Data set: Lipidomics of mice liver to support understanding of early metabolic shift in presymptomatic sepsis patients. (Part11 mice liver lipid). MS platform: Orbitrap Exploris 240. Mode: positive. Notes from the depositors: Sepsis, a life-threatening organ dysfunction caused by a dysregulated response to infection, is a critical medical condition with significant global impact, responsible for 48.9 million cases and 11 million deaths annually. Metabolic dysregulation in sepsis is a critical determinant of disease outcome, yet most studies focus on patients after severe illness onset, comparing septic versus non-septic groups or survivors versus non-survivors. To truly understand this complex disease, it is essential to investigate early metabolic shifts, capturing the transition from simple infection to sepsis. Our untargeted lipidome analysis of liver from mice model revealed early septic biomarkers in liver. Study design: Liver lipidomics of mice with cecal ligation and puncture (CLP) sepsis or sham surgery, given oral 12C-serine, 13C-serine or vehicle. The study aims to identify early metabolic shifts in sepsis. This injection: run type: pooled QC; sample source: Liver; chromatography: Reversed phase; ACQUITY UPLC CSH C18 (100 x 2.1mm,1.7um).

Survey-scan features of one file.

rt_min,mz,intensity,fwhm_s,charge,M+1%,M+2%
14.69,1469.426,1.1e6,5,-,-,-
14.69,1483.423,8.8e5,5,-,-,-
14.69,1387.288,6.1e5,5,-,-,-
14.69,1330.457,6.1e5,4,-,-,-
14.69,445.120,6.0e5,5,-,-,-
14.69,879.745,4.8e5,7,2,116,-
14.69,512.416,3.9e5,7,-,-,-
14.70,723.534,3.3e5,23,-,-,-
14.71,1415.375,1.0e6,15,1,55,-
14.74,966.263,2.4e6,3,-,-,-
14.74,967.263,2.3e6,3,1,84,56
14.74,1414.372,1.1e6,15,-,-,-
14.74,996.309,1.1e6,4,1,90,93
14.74,1200.410,9.7e5,3,1,96,101
14.74,1172.375,5.0e5,3,1,111,102
14.75,1064.427,6.1e5,3,1,79,82
14.76,663.533,3.3e6,5,1,52,16
14.76,607.566,2.3e6,5,1,46,11
14.76,1272.129,1.6e6,3,1,87,43
14.76,684.650,9.2e5,3,1,43,-
14.76,670.635,8.7e5,3,1,44,-
14.76,846.293,8.3e5,3,-,-,-
14.76,1476.341,7.9e5,33,-,-,-
14.76,847.293,7.5e5,4,1,86,47
14.76,715.545,5.2e5,5,1,60,-
14.76,698.665,3.4e5,3,-,-,-
14.76,625.577,3.4e5,3,1,39,-
14.77,1426.447,3.9e5,4,1,85,-
14.78,1308.383,9.2e5,3,1,123,-
14.79,1486.259,3.7e5,10,-,-,-
14.83,1209.292,5.2e6,5,1,62,-
14.83,1296.282,6.9e5,6,1,90,54
14.83,1236.322,5.8e5,5,1,55,31
14.83,1234.323,3.9e5,7,1,109,-
14.83,1177.213,3.7e5,5,1,84,73
14.83,1213.287,3.5e5,3,-,-,-
14.84,1369.184,3.1e6,4,1,118,97
14.84,1290.420,3.1e6,3,1,111,-
14.84,1368.183,2.2e6,4,-,-,-
14.84,1304.430,1.8e6,3,1,102,-
14.84,1424.246,1.4e6,4,1,114,-
14.84,1263.199,1.3e6,3,1,109,-
14.84,1159.184,1.3e6,4,1,92,107
14.84,1250.237,1.1e6,4,1,99,66
14.84,1284.325,9.5e5,6,1,116,74
14.84,1303.420,9.2e5,4,-,-,-
14.84,203.086,9.1e5,3,-,-,-
14.84,1186.307,8.4e5,3,1,113,75
14.84,1289.406,7.8e5,3,-,-,-
14.84,1249.235,7.7e5,4,-,-,-
14.84,1455.441,5.2e5,6,-,-,-
14.84,1185.308,5.1e5,3,-,-,-
14.84,1308.305,4.9e5,4,1,95,-
14.84,1250.353,4.3e5,3,-,-,-
14.84,565.603,3.8e5,3,-,-,-
14.84,1247.368,3.5e5,3,-,-,-
14.85,1458.232,4.6e6,11,-,-,-
14.85,1325.322,4.1e6,6,1,71,36
14.85,202.078,3.9e6,5,1,11,-
14.85,1430.349,9.9e5,4,1,76,62
14.85,299.062,7.6e5,5,-,-,-
14.85,998.305,6.1e5,3,-,-,-
14.85,1428.352,5.6e5,4,1,119,-
14.85,996.309,5.5e5,3,1,92,-
14.85,1487.261,5.2e5,8,1,81,-
14.85,359.028,5.0e5,5,1,37,-
14.85,1248.361,4.5e5,3,-,-,-
14.85,851.252,3.5e5,4,-,-,-
14.87,1205.349,8.5e5,4,-,-,-
14.87,1204.348,6.0e5,4,-,-,-
14.87,916.254,4.5e5,3,2,158,-
14.87,355.070,4.2e5,7,-,-,-
14.88,1278.332,2.6e6,4,1,124,-
14.88,1334.394,8.9e5,4,1,131,-
14.88,1037.341,8.9e5,4,1,77,47
14.88,1036.340,6.9e5,3,-,-,-
14.88,1482.382,5.3e5,3,1,101,93
14.88,1481.382,3.4e5,3,-,-,-
14.89,650.645,4.9e6,5,1,50,15
14.89,632.634,1.4e6,5,1,52,16
14.89,723.734,1.2e6,5,1,58,18
14.89,1413.373,8.7e5,15,-,-,-
14.89,1456.437,3.6e5,7,1,84,-
14.90,672.627,4.4e6,5,1,49,14
14.90,688.601,5.6e5,5,1,49,-
14.90,1159.363,5.2e5,3,1,92,52
14.90,1405.475,4.7e5,4,1,103,-
14.90,1158.362,4.5e5,3,-,-,-
14.90,1404.472,3.3e5,3,-,-,-
14.91,964.338,3.2e6,3,1,96,80
14.91,1488.315,3.4e5,12,-,-,-
14.93,1336.247,4.5e5,5,1,93,70
14.94,1364.279,2.6e6,5,1,123,-
14.94,758.670,2.3e6,7,-,-,-
14.94,744.654,2.1e6,5,-,-,-
14.94,732.617,1.1e6,7,1,47,-
14.94,738.550,1.1e6,22,1,43,21
14.94,800.716,5.0e5,5,1,52,-
14.94,753.546,4.4e5,11,-,-,-
14.94,788.677,3.9e5,6,1,59,-
14.94,746.659,3.8e5,5,-,-,-
14.95,786.701,4.2e5,5,1,40,-
14.96,1146.326,2.0e6,5,1,108,102
14.96,1202.390,3.6e5,5,1,112,87
14.96,1212.294,3.4e5,4,-,-,-
14.97,812.655,1.3e6,4,1,64,-
14.97,833.584,7.2e5,4,-,-,-
14.97,1339.303,6.3e5,6,1,123,101
14.97,818.615,5.1e5,4,-,-,-
14.97,1338.304,3.9e5,5,-,-,-
14.98,1398.266,2.8e6,16,1,130,-
14.98,1274.428,4.7e5,4,-,-,-
14.99,1275.430,6.4e5,4,1,91,70
15.00,1382.399,5.3e5,4,1,135,-
15.04,953.263,8.2e5,4,2,182,-
15.05,1040.282,1.3e6,4,1,99,92
15.05,1138.444,7.2e5,3,1,100,83
15.05,1459.329,3.7e5,14,-,-,-
15.06,804.235,1.2e6,4,2,142,-
15.06,1363.428,5.3e5,3,-,-,-
15.06,203.086,5.0e5,5,-,-,-
15.06,1352.413,4.1e5,3,1,89,-
15.07,1364.436,2.0e6,4,1,120,-
15.07,1378.447,1.3e6,4,1,109,105
15.07,1296.349,8.5e5,11,1,98,-
15.07,1337.201,7.7e5,3,1,101,70
15.07,1336.624,5.8e5,3,1,118,-
15.07,1336.201,5.4e5,3,-,-,-
15.07,1337.581,5.4e5,3,1,91,-
15.07,1260.329,4.6e5,3,1,73,83
15.07,299.062,4.5e5,4,-,-,-
15.07,359.028,4.2e5,4,-,-,-
15.07,355.070,4.0e5,5,-,-,-
15.08,833.584,2.2e6,5,1,62,24
15.08,795.629,1.5e6,4,1,58,19
15.08,854.702,1.5e6,5,1,65,26
15.08,1337.243,6.8e5,3,1,75,-
15.08,1377.445,4.6e5,4,-,-,-
15.09,1340.304,1.8e6,15,1,67,41
15.09,868.717,1.8e6,5,1,69,27
15.09,840.686,1.8e6,5,1,76,20
15.09,1454.329,8.2e5,15,1,138,-
15.09,920.311,4.6e5,4,1,81,72
15.09,1394.373,3.5e5,7,1,131,-
15.10,1278.365,4.0e5,3,-,-,-
15.10,1306.311,3.7e5,10,1,96,51
15.11,1352.345,1.4e6,3,1,127,-
15.11,1279.365,5.1e5,3,1,100,69
15.11,1408.415,4.2e5,3,1,125,-
15.14,1248.250,2.0e6,7,1,118,-
15.17,1054.297,4.4e6,4,1,104,100
15.17,1110.360,6.0e5,4,1,103,94
15.17,1445.945,5.0e5,5,1,91,34
15.18,1440.991,1.3e6,5,1,88,47
15.18,1489.318,6.2e5,23,1,104,85
15.19,990.773,2.2e6,4,2,134,-
15.19,990.273,9.6e5,3,-,-,-
15.19,708.512,4.1e5,42,-,-,-
15.20,744.654,2.2e6,8,1,48,16
15.20,1039.357,2.0e6,4,1,98,59
15.20,1038.357,1.9e6,4,-,-,-
15.20,759.673,1.2e6,10,1,24,-
15.20,1349.447,5.6e5,4,1,98,85
15.20,1457.425,3.6e5,3,1,104,86
15.21,1292.385,4.2e6,4,1,127,-
15.21,1471.960,1.9e6,5,1,92,43
15.21,1449.980,1.1e6,4,1,99,39
15.21,1493.939,5.0e5,4,1,88,41
15.21,1348.448,4.1e5,4,-,-,-
15.25,841.246,3.8e6,3,-,-,-
15.27,1488.319,4.4e5,21,-,-,-
15.28,1438.457,1.2e6,4,1,125,-
15.28,1452.466,1.0e6,4,1,111,-
15.28,1493.022,4.8e5,4,1,71,35
15.28,1411.201,4.6e5,3,1,127,88
15.28,1188.283,4.0e5,6,1,92,101
15.28,1411.663,3.9e5,3,1,125,-
15.28,1412.245,3.9e5,3,1,83,-
15.28,1451.457,3.8e5,4,-,-,-
15.29,1212.464,5.4e5,3,1,117,-
15.29,1492.315,3.5e5,38,-,-,-
15.31,1114.299,7.4e5,3,1,98,104
15.33,1426.369,7.0e5,4,1,141,-
15.35,1027.283,9.5e5,5,2,198,-
15.40,1443.006,4.9e5,5,1,86,40
15.40,992.775,3.5e5,4,1,67,-
15.41,1128.316,3.0e6,3,1,107,106
15.41,1367.404,2.9e6,4,1,110,92
15.41,1366.403,2.1e6,4,-,-,-
15.41,1184.378,5.1e5,4,-,-,-
15.41,1423.467,3.5e5,3,1,121,96
15.42,1185.380,6.0e5,3,1,90,69
15.44,1469.022,2.5e6,5,1,87,43
15.44,1473.976,7.7e5,5,1,94,42
15.45,1112.376,1.1e6,3,1,91,96
15.47,1489.322,4.2e5,10,-,-,-
15.49,1064.292,8.7e5,4,2,190,-
15.53,1230.420,3.8e6,4,1,116,-
15.53,1286.483,4.2e5,4,1,103,-
15.54,842.723,4.8e5,7,1,62,26
15.55,1188.314,3.5e5,4,1,113,-
15.57,868.739,1.6e6,5,1,61,26
15.57,873.694,8.6e5,5,1,65,25
15.57,892.740,3.3e5,5,1,53,-
15.58,889.669,6.4e5,5,1,64,26
15.59,939.684,3.9e5,10,1,75,-
15.60,1440.422,1.1e6,4,1,141,-
15.60,923.710,4.6e5,9,1,63,-
15.61,899.710,1.1e6,5,1,63,21
15.62,894.755,2.0e6,5,1,61,23
15.62,915.685,7.4e5,5,1,62,-
15.62,1101.302,6.1e5,5,2,214,-
15.62,950.817,4.4e5,5,1,68,28
15.62,936.801,3.4e5,4,1,65,-
15.64,986.818,4.0e5,4,1,68,-
15.65,1203.335,2.2e6,4,1,99,75
15.65,944.770,2.2e6,4,1,69,31
15.65,1202.334,1.8e6,4,-,-,-
15.65,949.726,1.2e6,5,1,68,23
15.65,965.700,1.2e6,4,1,64,33
15.65,1000.834,4.2e5,4,1,72,29
15.65,972.801,4.1e5,4,1,76,-
15.65,1258.397,3.5e5,4,1,115,-
15.66,1471.038,4.8e5,5,1,88,43
15.67,1186.394,5.1e5,4,1,108,108
15.72,1304.440,2.8e6,3,1,125,-
15.72,1360.501,3.8e5,3,1,130,-
15.76,1138.311,4.8e5,4,2,220,-
15.78,920.770,1.3e6,5,1,61,-
15.78,925.726,8.3e5,5,1,65,24
15.78,941.700,6.6e5,5,1,71,-
15.78,818.723,5.3e5,5,1,63,24
15.78,976.833,3.3e5,4,1,70,28
15.81,844.739,1.5e6,7,1,59,21
15.81,849.694,9.1e5,7,1,60,22
15.81,865.669,5.4e5,6,1,64,29
15.81,825.762,4.7e5,3,2,108,-
15.82,900.800,4.6e5,8,1,62,-
15.85,870.755,4.6e6,6,1,59,23
15.85,875.710,2.5e6,6,1,63,18
15.85,891.684,1.9e6,5,1,59,25
15.85,1276.353,1.5e6,3,1,123,-
15.86,912.801,7.9e5,6,1,57,22
15.87,1260.412,3.7e5,4,1,99,-
15.88,901.725,4.0e6,5,1,64,21
15.88,917.700,2.6e6,5,1,62,30
15.88,924.801,2.1e6,4,1,64,-
15.88,926.816,1.3e6,7,1,56,-
15.88,938.817,1.2e6,5,1,71,28
15.89,952.833,2.1e6,5,1,67,25
15.89,1175.319,3.7e5,5,2,218,-
15.90,721.553,1.5e6,10,1,44,16
15.91,728.659,2.6e6,9,1,46,13
15.91,742.674,2.2e6,9,1,57,14
15.91,941.700,1.5e6,5,1,73,34
15.91,1378.458,1.4e6,4,1,132,-
15.91,683.601,1.1e6,10,1,46,16
15.91,726.642,3.8e5,5,1,64,-
15.92,920.770,3.4e6,5,1,68,30
15.92,946.786,2.2e6,5,1,69,-
15.92,925.725,1.9e6,4,1,56,27
15.92,951.742,1.1e6,5,1,61,23
15.92,976.832,1.1e6,4,1,63,33
15.92,967.715,1.1e6,5,1,63,29
15.92,1002.848,6.4e5,3,1,74,30
15.92,962.817,5.4e5,5,1,67,-
15.94,974.817,4.5e5,4,1,57,-
15.94,988.833,3.5e5,5,1,98,-
15.97,862.770,9.9e5,4,2,124,-
15.97,862.270,5.8e5,4,-,-,-
16.04,1351.373,1.3e6,4,1,112,88
16.04,1350.372,9.6e5,4,-,-,-
16.05,896.770,1.6e6,5,1,63,-
16.05,901.726,1.0e6,5,1,69,-
16.06,922.786,1.5e6,4,1,62,-
16.06,927.742,8.4e5,5,1,75,24
16.06,917.700,7.2e5,5,1,72,-
16.06,943.716,6.8e5,5,1,67,-
16.06,952.832,6.1e5,4,1,64,-
16.06,978.848,4.7e5,4,1,70,29
16.06,768.708,4.2e5,7,1,49,-
16.06,950.814,4.0e5,5,1,53,-
16.09,1453.478,1.2e6,4,1,111,98
16.09,1452.477,8.4e5,4,-,-,-
16.09,820.739,6.0e5,6,1,61,21
16.09,825.695,3.5e5,6,1,57,-
16.10,851.710,2.0e6,5,1,64,21
16.10,867.684,1.1e6,5,1,60,23
16.11,846.755,3.5e6,5,1,62,21
16.11,900.279,2.3e6,4,1,77,28
16.11,899.279,1.2e6,4,-,-,-
16.11,888.802,6.3e5,5,1,75,24
16.15,893.700,4.4e6,5,1,59,26
16.15,914.817,2.8e6,4,1,64,19
16.15,901.804,2.0e6,4,1,61,-
16.16,954.848,4.2e6,4,1,67,27
16.16,919.715,3.4e6,5,1,59,26
16.16,926.816,2.0e6,5,1,61,-
16.16,940.832,2.0e6,4,1,67,32
16.19,922.785,1.2e6,5,1,61,-
16.19,978.848,4.3e5,4,1,68,-
16.19,950.813,3.7e5,5,1,54,-
16.20,924.800,7.2e5,7,1,52,-
16.20,927.742,6.8e5,4,1,72,-
16.20,943.715,6.2e5,4,1,64,49
16.21,1425.392,1.3e6,4,1,100,86
16.21,1424.391,8.4e5,4,-,-,-
16.21,948.801,5.2e5,5,1,67,-
16.21,953.758,3.5e5,5,1,57,-
16.22,782.723,3.9e5,9,1,54,-
16.24,1100.313,3.9e6,3,2,212,-
16.24,721.579,3.9e5,299,-,-,-
16.25,936.789,2.3e6,4,2,128,-
16.25,936.289,1.2e6,4,-,-,-
16.32,903.741,3.9e5,5,-,-,-
16.35,1137.321,2.3e6,3,2,206,-
16.36,829.798,2.4e6,4,1,62,17
16.36,834.754,1.7e6,4,1,58,18
16.36,885.861,9.8e5,5,1,56,18
16.36,850.728,7.5e5,4,1,55,25
16.36,871.846,4.7e5,4,1,63,-
16.36,857.830,4.4e5,4,1,63,-
16.37,973.298,8.5e5,4,-,-,-
16.37,801.694,5.2e5,6,1,53,-
16.38,973.798,1.7e6,4,2,152,-
16.38,796.739,7.6e5,6,1,51,15
16.38,822.754,4.4e5,7,1,62,-
16.40,853.726,1.2e6,5,1,57,17
16.40,869.699,5.8e5,6,1,59,26
16.40,852.801,3.8e5,7,1,68,-
16.41,848.770,2.0e6,5,1,64,21
16.41,916.833,2.0e6,5,1,64,22
16.41,890.817,4.4e5,5,1,65,24
16.42,900.801,5.3e6,5,1,63,-
16.42,930.848,4.8e6,3,1,64,21
16.42,902.813,3.1e6,4,1,51,-
16.42,895.715,3.0e6,5,1,58,23
16.42,905.757,2.8e6,5,1,61,23
16.42,956.864,2.2e6,4,1,71,32
16.42,921.731,1.6e6,5,1,63,30
16.42,928.832,1.2e6,4,1,62,-
16.42,942.849,9.8e5,4,1,70,32
16.43,926.816,4.8e5,5,1,65,-
16.46,1174.331,1.7e6,3,2,220,-
16.49,1010.807,1.4e6,3,2,134,-
16.49,1010.307,6.2e5,3,-,-,-
16.51,810.755,4.9e5,9,1,53,16
16.52,815.710,3.3e5,8,1,59,-
16.56,1211.340,1.0e6,3,2,224,-
16.60,1047.317,4.5e5,3,2,199,-
16.66,1248.850,1.4e6,4,2,177,-
16.66,1248.349,5.4e5,4,-,-,-
16.67,881.757,1.3e6,5,1,64,22
16.67,918.848,4.4e5,5,1,57,24
16.68,876.801,2.1e6,4,1,63,25
16.68,824.770,1.0e6,5,1,62,16
16.68,932.864,9.5e5,4,1,68,24
16.68,850.786,8.0e5,5,1,64,-
16.68,897.730,7.0e5,4,1,59,27
16.68,829.725,6.9e5,5,1,53,17
16.68,880.833,6.2e5,5,1,58,17
16.68,958.880,5.8e5,5,1,74,28
16.68,855.741,5.3e5,4,1,54,19
16.68,923.747,5.1e5,5,1,65,24
16.68,906.847,4.0e5,5,1,57,27
16.68,845.700,3.3e5,5,1,63,23
16.69,902.817,1.4e6,5,1,66,-
16.69,907.772,7.9e5,5,1,65,28
16.71,1084.827,7.4e5,3,2,143,-
16.74,1285.860,9.9e5,3,2,172,-
16.74,1285.360,3.5e5,4,-,-,-
16.81,1121.836,4.0e5,4,2,160,-
16.91,1359.878,4.4e5,3,2,190,-
16.96,852.801,5.7e5,5,1,67,19
16.96,857.757,3.7e5,5,1,59,21
17.21,880.832,4.9e5,5,1,54,26
19.41,371.241,7.0e5,353,-,-,-
19.93,228.105,9.2e5,189,-,-,-
20.97,216.923,5.0e5,275,-,-,-
20.99,304.300,3.3e5,102,1,26,-
21.00,360.363,1.3e6,372,1,32,4
21.00,389.397,9.5e5,425,1,12,-
21.01,272.944,5.1e5,7,1,14,16
21.01,295.957,3.7e5,5,-,-,-
21.01,408.919,3.4e5,7,1,21,16
21.02,226.951,1.9e6,10,1,4,-
21.02,430.914,1.1e6,6,1,6,-
21.02,362.926,6.8e5,7,1,6,-
21.02,498.901,6.1e5,6,1,9,-
21.02,566.889,5.8e5,6,1,12,-
21.02,634.876,5.4e5,6,1,12,-
21.02,395.411,3.8e5,3,1,26,-
21.02,242.925,3.3e5,6,-,-,-
21.03,702.864,4.3e5,6,-,-,-
21.03,424.897,3.4e5,8,-,-,-
21.03,770.851,3.4e5,5,1,17,-
21.04,288.922,7.6e5,13,-,-,-
21.19,850.251,3.8e5,3,1,70,66
21.19,924.270,3.5e5,3,1,86,88
21.19,999.290,3.4e5,3,1,93,-
